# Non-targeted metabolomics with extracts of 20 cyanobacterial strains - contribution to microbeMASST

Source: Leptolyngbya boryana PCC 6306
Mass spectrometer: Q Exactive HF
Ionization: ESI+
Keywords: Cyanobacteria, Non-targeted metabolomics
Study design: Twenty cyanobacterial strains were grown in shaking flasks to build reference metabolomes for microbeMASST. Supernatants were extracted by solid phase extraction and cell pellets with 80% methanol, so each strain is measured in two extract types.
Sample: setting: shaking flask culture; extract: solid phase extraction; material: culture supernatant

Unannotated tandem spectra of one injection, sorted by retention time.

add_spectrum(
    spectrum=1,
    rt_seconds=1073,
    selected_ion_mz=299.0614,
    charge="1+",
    mzs=np.array([285.028,268.997,73.047,283.050,61.015]),
    intensities=np.array([100,35,26,20,12])
)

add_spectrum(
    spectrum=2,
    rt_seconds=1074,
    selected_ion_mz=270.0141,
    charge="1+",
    mzs=np.array([91.057,267.998,93.054,73.047,224.248,58.007,230.997,60.893,164.189]),
    intensities=np.array([100,71,71,65,63,53,50,47,47])
)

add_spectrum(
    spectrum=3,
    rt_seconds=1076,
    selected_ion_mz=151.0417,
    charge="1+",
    mzs=np.array([151.042,93.055,95.086,109.065,91.058,73.048,109.102,93.037,100.937,105.070]),
    intensities=np.array([100,55,54,36,34,33,31,27,22,20])
)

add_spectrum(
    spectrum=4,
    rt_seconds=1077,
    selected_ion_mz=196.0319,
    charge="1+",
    mzs=np.array([196.035,160.443,76.263,137.839,63.651,61.958]),
    intensities=np.array([100,95,84,81,78,71])
)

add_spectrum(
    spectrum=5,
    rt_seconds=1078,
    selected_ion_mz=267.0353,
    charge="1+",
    mzs=np.array([73.047,91.058,229.001,252.983,267.035,265.019,227.022,251.004,240.947,211.026]),
    intensities=np.array([100,99,37,26,21,20,12,8,7,6])
)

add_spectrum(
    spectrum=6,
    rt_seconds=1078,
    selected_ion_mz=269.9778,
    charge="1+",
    mzs=np.array([269.976,217.752,91.057,267.999,73.047,255.960,122.893,75.044,152.178,203.102]),
    intensities=np.array([100,11,7,5,4,4,3,3,2,2])
)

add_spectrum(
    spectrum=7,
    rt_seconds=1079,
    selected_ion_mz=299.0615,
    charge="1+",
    mzs=np.array([285.027,268.997,283.048,73.047,91.058,279.746,60.014]),
    intensities=np.array([100,32,21,20,16,15,11])
)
